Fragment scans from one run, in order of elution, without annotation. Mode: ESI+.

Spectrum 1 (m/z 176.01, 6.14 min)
<mz>78.9972 97.0077 106.9920 125.0026 130.0079 148.0186 158.0031 166.0293 176.0136</mz>
<intensity>5 26 40 100 3 8 23 6 15</intensity>

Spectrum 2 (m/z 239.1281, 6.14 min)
<mz>83.0494 85.0286 93.0700 95.0857 97.0650 107.0856 109.0650 109.1013 111.0443 113.0962 119.0857 121.0650 125.0963 133.1014 135.0808 137.0604 137.0963 139.0755 149.0237 151.0397 151.1119 153.0913 155.1070 161.0964 163.0755 175.1120 179.1069 181.0864 193.1225 197.0810 197.1176 198.0013 203.1069 216.0114 221.1178 239.1278</mz>
<intensity>15 81 19 46 37 51 19 17 18 17 17 28 100 21 15 12 90 43 30 14 18 30 25 47 38 19 76 23 29 13 33 17 33 16 85 69</intensity>

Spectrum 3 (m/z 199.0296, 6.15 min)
<mz>78.9972 97.0077 106.9920 125.0025 130.0078 148.0186 158.0030 176.0135</mz>
<intensity>4 20 46 100 2 3 47 26</intensity>

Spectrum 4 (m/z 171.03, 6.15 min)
<mz>78.9973 97.0078 102.0131 120.0238 130.0081 148.0187</mz>
<intensity>10 77 3 46 58 100</intensity>

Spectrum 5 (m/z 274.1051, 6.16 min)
<mz>154.9954 166.9955 168.9749 173.0061 174.9857 182.9904 190.0113 206.0064 251.0894 274.1039</mz>
<intensity>4 92 14 31 3 100 3 3 82 11</intensity>

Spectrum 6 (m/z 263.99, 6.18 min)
<mz>154.9953 173.0060 178.9715 192.0028 194.9665 222.9615 235.9931 240.9719 241.1050 254.0034</mz>
<intensity>2 16 15 2 3 100 5 24 13 3</intensity>

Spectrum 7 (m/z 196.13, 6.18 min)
<mz>105.0702 107.0856 113.9639 122.0967 131.9743 133.0650 150.0916 150.1279 152.1073 156.9871 166.9714 167.9747 178.1230 184.9822 185.9856 196.1336</mz>
<intensity>3 2 6 3 3 2 11 3 2 2 5 5 100 2 2 74</intensity>

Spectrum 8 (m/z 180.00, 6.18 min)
<mz>97.9916 116.0019 148.0760 156.9871 174.9851 174.9981 180.0026</mz>
<intensity>5 6 3 100 82 15 3</intensity>

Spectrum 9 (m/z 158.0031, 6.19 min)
<mz>78.9972 97.0076 106.9919 125.0025 148.0185 158.0029</mz>
<intensity>13 44 54 100 2 2</intensity>

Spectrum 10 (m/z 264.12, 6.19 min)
<mz>154.9954 173.0061 178.9715 194.9666 222.9616 235.9931 240.9720 241.1051 254.0034 264.1211</mz>
<intensity>2 16 14 3 100 5 23 14 3 7</intensity>

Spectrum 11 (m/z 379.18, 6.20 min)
<mz>81.0701 93.0700 95.0491 105.0701 107.0857 109.0650 121.0648 121.1012 123.0807 145.1014 147.0805 157.1018 159.1174 171.1175 173.0966 183.1170 185.1328 187.1123 189.0911 217.1231 227.1077 227.1436 241.1232 269.1544 273.1483 283.1343 287.1289 287.1644 297.1478 315.1598 333.1702 343.1169 343.1549 361.1258 361.1649 379.1751</mz>
<intensity>18 24 16 21 24 23 17 20 20 20 18 21 17 19 21 20 17 17 21 18 18 18 18 19 23 18 16 29 23 42 30 16 29 20 56 100</intensity>

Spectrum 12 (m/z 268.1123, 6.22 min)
<mz>194.9660 216.9691 219.1181 227.0873 233.1179 236.1285 244.9478 245.0966 250.1464 251.1280 263.1071</mz>
<intensity>4 7 5 4 4 5 17 12 4 5 100</intensity>

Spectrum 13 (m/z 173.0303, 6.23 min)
<mz>97.0077 99.0034 122.0194 132.0037 150.0144 173.0303</mz>
<intensity>3 12 67 21 100 3</intensity>

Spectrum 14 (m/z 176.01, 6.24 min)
<mz>78.9972 97.0077 106.9920 125.0026 130.0079 148.0186 158.0031 166.0292 176.0136</mz>
<intensity>5 25 39 100 3 8 23 6 15</intensity>

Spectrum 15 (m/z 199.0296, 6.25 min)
<mz>78.9972 97.0077 106.9920 125.0025 130.0078 148.0186 158.0030 176.0135</mz>
<intensity>4 19 45 100 2 3 46 27</intensity>

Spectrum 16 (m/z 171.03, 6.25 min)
<mz>78.9972 97.0077 102.0130 120.0236 130.0080 148.0185</mz>
<intensity>11 76 4 47 58 100</intensity>

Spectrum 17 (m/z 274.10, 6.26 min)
<mz>154.9953 166.9954 168.9746 173.0059 174.9849 182.9903 190.0113 206.0059 251.0892</mz>
<intensity>4 96 14 30 4 100 2 2 81</intensity>

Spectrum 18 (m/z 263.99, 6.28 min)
<mz>154.9952 173.0060 178.9714 194.9664 222.9614 235.9930 240.9718 241.1049 254.0031 263.9874</mz>
<intensity>2 17 15 3 100 5 24 14 3 2</intensity>

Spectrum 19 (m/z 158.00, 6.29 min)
<mz>78.9972 97.0076 106.9919 125.0024 148.0184 158.0028</mz>
<intensity>12 44 52 100 2 2</intensity>

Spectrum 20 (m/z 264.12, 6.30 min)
<mz>154.9952 173.0060 178.9714 194.9662 201.0340 222.9614 235.9929 240.9718 241.1048 254.0034 264.1212</mz>
<intensity>2 16 13 3 6 100 4 24 14 3 7</intensity>

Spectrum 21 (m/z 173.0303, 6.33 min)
<mz>97.0077 99.0033 122.0193 132.0037 150.0143 173.0303</mz>
<intensity>3 12 65 21 100 4</intensity>

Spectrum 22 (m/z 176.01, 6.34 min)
<mz>78.9972 97.0077 106.9920 125.0026 130.0080 148.0186 158.0031 166.0292 176.0136</mz>
<intensity>5 27 39 100 3 8 23 6 15</intensity>

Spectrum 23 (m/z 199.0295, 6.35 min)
<mz>78.9972 97.0076 106.9919 125.0025 130.0078 148.0185 158.0029 176.0134</mz>
<intensity>4 19 45 100 2 3 46 26</intensity>

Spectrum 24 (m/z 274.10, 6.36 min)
<mz>154.9955 166.9954 168.9746 173.0059 174.9855 182.9903 190.0114 206.0063 233.1138 251.0889 251.1231</mz>
<intensity>3 88 13 28 3 100 2 2 2 79 29</intensity>

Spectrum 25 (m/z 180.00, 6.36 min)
<mz>97.9916 116.0020 138.0914 156.9870 163.0757 174.9851 174.9981 180.0028</mz>
<intensity>6 6 5 100 3 67 13 4</intensity>

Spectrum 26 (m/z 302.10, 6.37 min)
<mz>166.9954 176.9794 182.9903 184.9692 194.9903 261.0709 279.0839 284.0918 302.1002</mz>
<intensity>4 4 68 3 59 3 100 2 4</intensity>

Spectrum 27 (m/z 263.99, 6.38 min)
<mz>154.9952 173.0059 178.9713 194.9663 222.9614 235.9929 240.9718 241.1049 254.0032</mz>
<intensity>2 18 14 4 100 5 24 15 3</intensity>

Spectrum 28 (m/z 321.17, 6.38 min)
<mz>83.0494 95.0494 105.0701 107.0856 109.0649 119.0857 123.0806 133.1014 135.0806 143.0855 145.1013 151.0753 157.1017 159.0809 159.1169 171.1178 173.0964 175.1119 187.1119 187.1488 201.1274 203.1068 215.1440 229.1229 239.1433 243.1386 245.1180 257.1534 261.1487 263.1254 275.1274 275.1635 285.1487 303.1225 303.1587 321.1689</mz>
<intensity>9 10 11 13 10 11 9 11 8 9 12 10 11 9 14 12 11 9 10 9 11 9 11 11 10 15 9 24 29 23 13 17 22 13 44 100</intensity>

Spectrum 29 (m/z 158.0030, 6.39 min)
<mz>78.9971 97.0076 106.9919 125.0024 158.0028</mz>
<intensity>12 44 54 100 2</intensity>

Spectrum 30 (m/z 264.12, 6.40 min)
<mz>154.9952 173.0059 178.9714 194.9663 222.9614 235.9928 240.9718 241.1049 254.0033 264.1213</mz>
<intensity>2 18 14 3 100 4 25 16 3 8</intensity>

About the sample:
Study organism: Pseudonitzschia
Mass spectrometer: Q-Exactive
Preparation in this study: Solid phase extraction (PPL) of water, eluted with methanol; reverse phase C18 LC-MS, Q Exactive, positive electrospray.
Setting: coastal seawater site
Material: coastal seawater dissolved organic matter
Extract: unfiltered
Data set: Pseudonitzschia Metabolomes
